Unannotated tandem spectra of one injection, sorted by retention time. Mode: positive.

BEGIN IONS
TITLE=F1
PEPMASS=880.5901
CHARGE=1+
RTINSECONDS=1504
85.9290 15
95.0140 8
104.0420 12
184.0480 24
277.9510 4
305.9471 76
306.3020 9
322.8891 5
419.1340 4
457.3950 5
488.2750 4
503.3050 6
505.1470 7
595.3470 5
603.5780 100
611.5331 8
697.4780 25
735.5360 6
END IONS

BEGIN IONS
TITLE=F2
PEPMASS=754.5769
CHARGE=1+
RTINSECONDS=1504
86.0981 4
184.1210 100
185.0560 15
END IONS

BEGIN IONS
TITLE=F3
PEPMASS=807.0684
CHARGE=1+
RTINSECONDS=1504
87.1150 5
124.9970 5
146.9451 38
184.0190 100
185.0301 14
602.5610 24
623.4650 17
624.6040 72
747.5370 6
748.5710 21
END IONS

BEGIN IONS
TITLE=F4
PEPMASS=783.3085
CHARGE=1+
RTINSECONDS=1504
88.1090 31
184.0330 100
522.3730 5
523.4020 7
602.5880 5
END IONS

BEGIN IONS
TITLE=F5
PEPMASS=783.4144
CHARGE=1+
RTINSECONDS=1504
100.0250 7
104.9120 5
183.7880 100
502.4120 7
504.4260 7
522.4200 14
601.5850 6
END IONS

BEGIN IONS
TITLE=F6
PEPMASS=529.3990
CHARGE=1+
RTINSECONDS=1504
86.0330 13
104.0360 66
105.0590 16
184.0440 100
185.0110 23
369.3290 9
471.2590 8
474.3260 7
512.4410 20
513.3951 7
END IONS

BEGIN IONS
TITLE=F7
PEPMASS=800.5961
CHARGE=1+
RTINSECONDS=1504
86.0311 7
183.9801 100
185.0070 28
186.0370 25
186.9940 4
502.3660 7
END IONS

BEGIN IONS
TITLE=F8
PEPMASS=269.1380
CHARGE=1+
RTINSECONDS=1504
54.8940 35
56.9390 100
68.9990 46
71.0800 87
81.1170 12
83.0911 36
85.0541 16
88.1210 28
95.0270 22
98.0520 21
99.0160 73
100.1271 36
150.8810 13
158.0490 69
196.0690 14
228.1400 17
252.1080 13
253.2490 14
END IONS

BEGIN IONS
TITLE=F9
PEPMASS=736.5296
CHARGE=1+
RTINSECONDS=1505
66.9390 4
80.9250 7
86.0970 4
123.0770 6
156.9290 5
171.0990 5
184.0850 100
184.9901 9
186.0070 10
186.9810 5
350.2360 12
361.3051 24
376.2440 15
387.1450 7
652.2690 7
683.5161 7
END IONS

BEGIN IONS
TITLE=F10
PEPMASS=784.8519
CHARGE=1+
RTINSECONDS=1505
95.9320 6
98.9360 6
104.9170 7
105.8660 5
106.8830 8
127.9080 9
182.9740 41
184.0660 100
502.3890 13
504.4150 12
522.3950 27
601.6120 13
END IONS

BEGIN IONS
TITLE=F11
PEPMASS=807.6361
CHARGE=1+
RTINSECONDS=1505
147.0000 26
184.0961 100
185.0390 12
602.5750 18
623.6151 7
624.5400 57
748.5300 22
807.6280 16
END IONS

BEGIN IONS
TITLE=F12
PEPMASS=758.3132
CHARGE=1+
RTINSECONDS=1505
104.8670 4
183.9750 100
496.3920 9
502.3720 4
575.5510 4
END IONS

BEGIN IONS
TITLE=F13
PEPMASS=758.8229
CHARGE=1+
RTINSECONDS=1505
182.9860 8
183.8070 100
496.4480 9
502.3450 4
575.5690 4
END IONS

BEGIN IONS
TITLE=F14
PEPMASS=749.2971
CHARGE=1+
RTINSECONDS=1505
81.0510 8
94.9881 6
146.9050 35
148.9021 7
184.1201 20
185.0310 6
286.2570 39
288.3590 10
289.3440 5
359.2440 10
360.3501 8
385.2450 6
386.3571 11
391.2111 6
508.1240 6
603.4960 19
625.5620 62
732.3680 100
END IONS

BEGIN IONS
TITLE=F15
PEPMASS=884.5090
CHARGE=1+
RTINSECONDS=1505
86.0510 48
104.0701 49
109.1230 14
184.0061 65
267.9931 100
283.8440 52
284.1480 28
293.8120 12
333.1270 11
361.0351 22
363.0440 27
408.2231 11
502.3780 14
516.3721 13
526.4270 17
556.4710 12
601.5831 38
701.6151 23
END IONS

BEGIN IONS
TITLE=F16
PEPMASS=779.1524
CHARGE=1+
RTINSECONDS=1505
125.0791 7
147.1440 8
184.0020 100
184.8130 6
185.2310 7
356.1151 7
429.8740 7
433.2341 7
462.0870 7
502.4441 10
540.7960 8
543.5380 10
596.6660 6
638.4380 23
638.7930 7
717.9841 6
720.6440 9
762.3820 8
END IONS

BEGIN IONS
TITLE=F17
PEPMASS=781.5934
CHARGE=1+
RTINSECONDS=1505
146.9810 48
184.0910 100
185.0390 9
576.5660 31
597.5941 12
598.5410 86
722.5830 38
END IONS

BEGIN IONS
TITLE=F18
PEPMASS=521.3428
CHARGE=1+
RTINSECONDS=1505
86.1031 4
104.0220 32
105.0650 9
184.0470 100
184.9900 26
264.2370 7
265.2270 11
465.3800 20
503.4070 13
END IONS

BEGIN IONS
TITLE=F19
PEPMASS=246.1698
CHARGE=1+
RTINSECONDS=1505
54.9860 27
56.9921 11
68.9540 61
73.0340 11
83.0290 17
94.9760 9
97.1110 16
101.0730 8
111.0870 19
113.9211 11
115.0400 100
129.0470 11
144.0120 12
159.1360 14
169.1690 8
217.9741 12
228.1561 9
228.8690 10
END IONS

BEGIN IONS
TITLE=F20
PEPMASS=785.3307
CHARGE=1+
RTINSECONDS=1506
185.0330 100
185.8951 45
END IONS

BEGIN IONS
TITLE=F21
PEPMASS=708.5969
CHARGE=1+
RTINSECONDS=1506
86.0381 5
184.0361 100
185.0090 46
186.0611 34
187.0811 6
END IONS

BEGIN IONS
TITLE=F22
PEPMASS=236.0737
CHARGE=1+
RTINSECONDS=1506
56.9711 31
58.0280 12
58.9501 5
76.9680 7
95.0171 36
104.0450 8
105.0180 5
140.9480 53
179.0700 10
180.0620 39
219.1340 100
END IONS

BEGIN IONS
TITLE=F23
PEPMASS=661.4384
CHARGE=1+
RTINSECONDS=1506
437.1891 5
493.3221 36
549.3721 81
605.4520 100
END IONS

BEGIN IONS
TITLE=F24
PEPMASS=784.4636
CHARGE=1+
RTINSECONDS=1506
183.0330 10
183.8190 100
502.4261 5
504.4230 5
522.4250 10
601.6070 4
END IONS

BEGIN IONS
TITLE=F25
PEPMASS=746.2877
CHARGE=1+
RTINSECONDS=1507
147.0280 18
184.1331 21
286.2970 59
287.3350 100
601.5961 10
623.5541 25
END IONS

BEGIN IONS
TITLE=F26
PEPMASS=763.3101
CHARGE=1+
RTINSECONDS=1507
184.0361 11
286.3470 100
746.2870 23
END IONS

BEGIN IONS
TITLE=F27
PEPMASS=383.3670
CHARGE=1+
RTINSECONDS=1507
56.9381 82
66.9950 31
68.9661 27
71.0140 99
81.0520 70
83.0301 51
95.0611 100
97.0960 54
109.0730 93
121.1310 30
123.1290 48
135.1321 32
147.0251 53
149.0780 46
160.9960 26
175.1231 26
327.0870 63
355.7450 100
END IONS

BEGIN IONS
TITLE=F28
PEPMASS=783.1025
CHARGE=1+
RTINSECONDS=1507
183.9350 100
END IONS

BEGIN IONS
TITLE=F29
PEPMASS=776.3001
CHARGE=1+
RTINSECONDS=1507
146.9550 11
184.1420 100
185.0271 7
426.8430 5
468.8630 5
510.9230 7
571.6100 6
593.5120 19
717.4670 14
END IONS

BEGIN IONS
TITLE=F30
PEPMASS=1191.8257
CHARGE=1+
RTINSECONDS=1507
85.9921 37
95.0031 13
183.9570 52
300.2941 9
365.0551 9
478.3370 13
496.0570 13
497.1000 19
502.2380 100
502.7060 12
504.2610 14
527.4540 10
544.4670 10
554.5250 9
577.1360 10
685.3350 8
817.4610 9
939.4880 10
END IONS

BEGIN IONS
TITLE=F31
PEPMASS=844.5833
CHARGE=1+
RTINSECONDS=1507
86.0661 11
146.9200 7
184.0220 100
185.0000 6
264.2811 35
639.4840 5
661.5800 21
785.5060 11
END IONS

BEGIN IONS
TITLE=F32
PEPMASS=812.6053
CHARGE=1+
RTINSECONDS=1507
184.0591 100
185.0081 27
186.0450 13
END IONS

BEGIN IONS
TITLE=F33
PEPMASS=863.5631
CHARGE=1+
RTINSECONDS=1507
81.0510 11
85.0001 6
86.1210 12
95.0280 6
96.9580 5
109.1451 6
184.0860 63
185.0081 21
186.1690 9
243.9700 6
264.1660 14
265.2121 11
341.3871 6
502.0220 8
503.3830 11
603.3381 16
603.6790 100
604.5491 6
END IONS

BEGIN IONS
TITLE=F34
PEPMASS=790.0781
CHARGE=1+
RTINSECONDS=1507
71.0320 32
85.0461 28
86.0730 6
97.0940 7
111.0650 6
125.0320 4
184.1181 100
296.2981 16
314.3130 45
339.0210 7
389.1040 15
409.1920 4
457.0020 64
476.7210 6
477.0610 6
494.6570 6
495.0370 8
772.3760 12
END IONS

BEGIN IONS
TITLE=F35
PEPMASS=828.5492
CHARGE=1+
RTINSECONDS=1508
86.0731 15
146.9601 21
184.1051 59
623.6140 9
645.5720 100
769.5161 28
END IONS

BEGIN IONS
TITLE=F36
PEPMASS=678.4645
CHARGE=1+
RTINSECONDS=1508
184.0390 66
493.3180 10
549.3450 28
605.4301 61
661.5001 100
662.1511 5
END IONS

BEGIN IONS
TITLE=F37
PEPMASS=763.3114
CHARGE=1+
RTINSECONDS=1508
183.9770 80
185.0140 7
286.2610 27
287.2401 100
287.7030 5
288.2860 74
623.5700 5
624.5211 45
625.0820 4
748.2200 23
748.6050 17
END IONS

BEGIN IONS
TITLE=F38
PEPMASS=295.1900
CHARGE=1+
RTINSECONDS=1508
56.9781 7
72.9830 21
91.0431 23
225.0511 100
226.9821 19
END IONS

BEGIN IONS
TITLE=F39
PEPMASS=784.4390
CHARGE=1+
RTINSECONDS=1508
87.0290 100
95.8670 9
97.9520 11
98.9701 13
105.0840 10
125.0500 10
182.8700 21
185.9360 8
502.4221 21
504.4250 20
520.4171 6
522.4270 45
601.6140 21
END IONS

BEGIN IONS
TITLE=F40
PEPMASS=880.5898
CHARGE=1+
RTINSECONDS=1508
86.0661 43
104.0001 41
124.8761 33
146.8541 68
184.0650 100
282.0751 25
283.9761 50
308.0561 90
324.1890 30
502.2210 60
502.5760 65
504.3500 92
522.4771 21
601.5081 28
605.5430 44
699.6691 95
700.0910 21
823.5831 52
END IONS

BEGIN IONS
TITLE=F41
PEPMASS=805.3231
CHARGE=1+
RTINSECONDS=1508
86.0920 12
146.9391 19
184.1111 25
267.1310 5
286.3370 9
313.2900 4
328.2671 11
522.1340 6
600.5180 10
621.5421 15
622.5751 100
746.5240 31
788.4220 8
END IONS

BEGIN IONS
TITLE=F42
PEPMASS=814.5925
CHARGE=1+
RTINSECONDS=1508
86.0280 9
146.9641 8
184.0390 100
185.0680 8
632.6141 21
755.5541 4
756.5781 28
END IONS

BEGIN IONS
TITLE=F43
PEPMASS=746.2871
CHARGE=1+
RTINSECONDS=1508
146.9621 11
184.0101 22
185.0591 6
286.3150 25
287.3030 100
288.2831 87
602.5281 6
624.5831 15
END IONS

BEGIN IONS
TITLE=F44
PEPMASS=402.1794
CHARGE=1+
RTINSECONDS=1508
56.9960 72
71.0970 74
90.9410 40
95.0621 36
149.0260 60
202.0631 58
221.9930 36
223.0711 46
224.0130 47
226.1721 77
226.9890 98
228.0320 58
240.0100 38
241.0920 45
242.0370 50
298.0070 100
301.9420 35
387.1350 41
END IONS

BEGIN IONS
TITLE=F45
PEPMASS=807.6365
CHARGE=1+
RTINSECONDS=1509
88.0070 29
126.1160 13
183.9660 100
496.4510 4
625.6091 5
END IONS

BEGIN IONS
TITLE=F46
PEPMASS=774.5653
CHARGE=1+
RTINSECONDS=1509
86.0940 21
146.9440 61
184.0441 19
474.3240 5
570.6470 48
592.6210 100
716.5820 52
END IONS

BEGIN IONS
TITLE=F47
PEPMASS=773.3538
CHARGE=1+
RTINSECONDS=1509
86.0710 6
184.1290 100
185.1380 18
314.3760 19
649.5740 7
756.3491 4
END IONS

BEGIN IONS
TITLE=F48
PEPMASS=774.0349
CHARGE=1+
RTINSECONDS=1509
86.0470 36
146.9560 95
184.0600 25
384.8740 12
399.7661 9
426.8260 30
441.8160 18
469.0480 17
483.9370 9
495.8851 9
510.9270 18
543.0270 25
570.6020 57
578.8920 17
592.5541 100
593.5150 18
715.9791 10
716.6201 41
END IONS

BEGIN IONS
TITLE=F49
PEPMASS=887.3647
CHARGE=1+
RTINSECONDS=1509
86.1100 33
88.0511 11
142.0100 73
184.0360 92
242.0231 17
242.9560 14
282.9961 13
286.1040 29
287.0640 33
338.0540 12
341.3040 75
502.2210 100
502.7040 11
503.1690 21
540.6420 11
627.6411 54
782.3140 12
841.4910 28
END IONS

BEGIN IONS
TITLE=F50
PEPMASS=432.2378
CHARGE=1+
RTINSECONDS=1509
68.9970 25
81.0831 6
83.0450 10
90.8920 7
98.9480 10
107.0991 10
129.0420 7
133.0041 9
135.1301 100
147.0901 10
151.0300 9
165.0830 8
167.1080 15
168.0450 13
263.0520 6
281.1931 9
355.2830 6
361.9330 7
END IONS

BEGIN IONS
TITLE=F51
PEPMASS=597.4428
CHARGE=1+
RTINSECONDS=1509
485.3120 60
541.0270 5
541.4191 100
END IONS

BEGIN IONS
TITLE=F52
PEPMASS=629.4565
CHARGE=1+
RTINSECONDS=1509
67.0150 15
80.9980 19
95.0740 16
97.0871 15
107.0510 14
109.0950 17
342.1630 26
343.1591 24
443.2960 21
471.4901 19
499.2570 81
516.4490 15
517.3120 59
527.4620 40
555.3931 80
573.4840 100
583.3441 19
611.4301 58
END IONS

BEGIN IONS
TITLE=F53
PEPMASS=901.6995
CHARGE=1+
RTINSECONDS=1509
85.8740 30
121.0550 21
163.0000 18
183.9950 100
301.2191 36
323.9071 24
333.7470 25
427.2270 22
478.4810 36
479.3560 28
512.4050 21
532.7320 19
548.2550 36
670.5150 25
772.0870 29
782.5690 18
842.5710 32
875.3050 24
END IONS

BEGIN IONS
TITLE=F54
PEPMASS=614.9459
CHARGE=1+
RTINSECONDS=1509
354.3020 6
354.7220 62
355.1280 15
355.7861 5
370.7540 9
383.0440 54
397.6870 52
398.3880 10
398.7850 13
424.7761 100
439.4880 14
439.9550 45
466.9620 48
481.8391 23
508.9490 63
524.2000 12
551.0270 27
583.0160 7
END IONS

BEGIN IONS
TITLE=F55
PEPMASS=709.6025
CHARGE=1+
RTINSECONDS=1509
85.9910 6
184.0580 100
185.1010 65
186.0901 67
187.0261 22
262.2690 13
262.8741 6
263.3080 11
281.2831 5
529.6020 5
585.4921 5
END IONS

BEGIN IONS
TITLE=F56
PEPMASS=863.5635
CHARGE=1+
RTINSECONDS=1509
86.0860 13
162.9000 11
184.0980 90
185.1020 19
225.8951 14
265.3260 10
265.9870 13
478.2591 31
488.2720 11
494.1720 10
503.4130 15
504.3690 20
505.4400 21
603.7421 40
604.6201 100
605.5021 15
623.4401 25
681.5230 18
END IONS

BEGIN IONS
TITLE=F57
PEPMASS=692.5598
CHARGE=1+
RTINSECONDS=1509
184.1230 100
185.0580 29
186.0910 9
568.6011 7
END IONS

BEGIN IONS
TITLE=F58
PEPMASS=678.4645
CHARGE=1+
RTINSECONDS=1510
184.0610 100
209.0020 7
281.2780 5
452.3350 7
455.2530 12
511.2770 21
549.2870 13
550.3140 18
551.6730 5
567.2180 11
567.5970 8
605.4730 12
606.4581 61
607.1290 6
623.3550 18
623.7541 11
661.5230 20
662.5110 89
END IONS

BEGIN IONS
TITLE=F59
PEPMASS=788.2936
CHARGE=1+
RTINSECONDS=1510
69.0760 14
71.0731 31
81.1070 44
83.1100 27
85.0851 36
95.0411 71
97.0940 39
109.1190 40
111.1360 20
123.1001 26
137.1351 12
184.0591 100
185.0280 46
186.0461 45
267.3370 31
284.3290 12
328.3510 51
522.0651 40
END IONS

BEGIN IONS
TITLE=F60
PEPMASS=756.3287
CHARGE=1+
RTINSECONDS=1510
184.0800 100
185.0150 32
186.0511 22
314.3321 11
END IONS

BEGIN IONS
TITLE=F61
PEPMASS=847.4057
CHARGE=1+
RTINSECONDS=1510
102.1150 22
162.8420 14
184.0430 100
184.9210 11
224.9690 4
427.8820 4
626.5400 6
664.4540 31
664.8470 5
788.5391 17
END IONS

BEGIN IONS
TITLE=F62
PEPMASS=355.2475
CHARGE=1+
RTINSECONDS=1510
57.0621 13
69.0930 6
71.0360 6
72.9910 43
82.9621 5
91.0360 98
93.0751 6
123.1380 4
165.1571 7
189.1681 4
249.2180 11
267.1880 11
268.8520 9
269.1920 7
285.0160 100
302.9141 14
END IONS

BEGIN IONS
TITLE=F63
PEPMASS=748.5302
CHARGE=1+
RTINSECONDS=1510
146.9111 12
184.0901 44
185.0721 11
186.0530 10
286.2540 14
287.2430 57
288.3300 100
289.2730 75
603.5970 5
625.4431 7
625.7490 10
732.2810 12
END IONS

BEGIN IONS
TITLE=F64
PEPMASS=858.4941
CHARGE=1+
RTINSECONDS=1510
86.0611 12
184.1210 100
244.0670 6
268.1331 6
284.0960 10
287.8491 6
315.8081 5
465.3430 10
511.5521 8
512.3200 16
513.3920 5
541.3610 10
575.1940 6
675.4380 7
799.6100 4
END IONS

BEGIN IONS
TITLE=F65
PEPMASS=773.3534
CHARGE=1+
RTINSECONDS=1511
86.0871 9
146.9220 14
184.1160 100
185.0511 10
569.5800 8
591.5671 17
715.5850 9
END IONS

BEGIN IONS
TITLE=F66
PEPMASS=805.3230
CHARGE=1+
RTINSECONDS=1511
86.1061 12
146.9671 20
184.0591 100
185.0401 10
602.5660 14
623.6060 6
624.5910 47
748.5151 18
END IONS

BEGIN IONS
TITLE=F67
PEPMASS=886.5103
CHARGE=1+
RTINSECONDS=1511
86.1131 58
142.0920 20
162.9281 21
184.1101 57
241.9400 39
243.0960 47
285.9360 27
287.0911 20
478.2550 57
479.1971 22
502.4420 100
503.1860 27
504.2630 33
528.3231 58
528.6820 55
529.3781 48
627.5750 47
841.7090 47
END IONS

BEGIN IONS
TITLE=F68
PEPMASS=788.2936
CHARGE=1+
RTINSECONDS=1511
70.9591 58
81.0311 64
83.0981 41
85.0771 50
95.0831 100
96.0940 23
97.0880 58
109.1070 53
111.1460 29
184.0421 72
185.0530 31
186.1100 36
267.2610 31
268.1980 34
328.3070 31
329.3500 48
521.9401 40
523.0410 24
END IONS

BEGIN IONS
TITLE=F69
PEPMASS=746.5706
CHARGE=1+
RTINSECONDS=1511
146.9790 9
184.0350 39
185.0910 10
286.3310 27
287.2970 100
288.2940 97
624.6100 13
END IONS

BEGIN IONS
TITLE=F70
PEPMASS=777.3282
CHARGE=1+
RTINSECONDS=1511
86.1040 23
146.9380 74
148.0050 7
149.0500 7
184.1290 13
476.2940 4
570.5720 6
571.5870 13
572.5860 52
592.5630 10
593.5671 31
594.6110 100
717.5760 7
718.6060 61
END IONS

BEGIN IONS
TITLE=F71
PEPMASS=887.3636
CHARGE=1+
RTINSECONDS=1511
86.0270 58
101.9991 51
184.0160 74
243.0130 31
244.1360 41
261.8480 31
288.2190 30
405.8800 25
478.2841 29
503.2921 100
528.3101 32
529.1091 33
530.5110 29
531.6670 25
661.3521 43
744.1661 44
753.1390 32
776.0100 27
END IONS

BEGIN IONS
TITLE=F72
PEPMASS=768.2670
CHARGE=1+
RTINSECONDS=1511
86.0631 8
146.8280 6
184.0440 100
185.0720 21
586.4770 9
645.6650 8
END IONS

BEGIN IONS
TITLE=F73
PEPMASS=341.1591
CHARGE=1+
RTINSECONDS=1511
54.9390 13
56.9951 11
71.1010 5
73.0960 79
81.0100 6
83.0860 6
91.0810 68
99.0450 100
299.0391 6
324.6910 11
325.0291 17
END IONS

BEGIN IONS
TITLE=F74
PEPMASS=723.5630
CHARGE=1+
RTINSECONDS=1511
146.9120 4
184.0320 100
185.0730 36
186.0480 28
599.4880 4
END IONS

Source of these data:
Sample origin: Homo sapiens
MS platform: Orbitrap Eclipse
Preparation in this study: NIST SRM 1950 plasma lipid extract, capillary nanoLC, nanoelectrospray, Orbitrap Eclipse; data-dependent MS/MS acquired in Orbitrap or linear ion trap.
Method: MS/MS in quadrupole linear ion trap
Material: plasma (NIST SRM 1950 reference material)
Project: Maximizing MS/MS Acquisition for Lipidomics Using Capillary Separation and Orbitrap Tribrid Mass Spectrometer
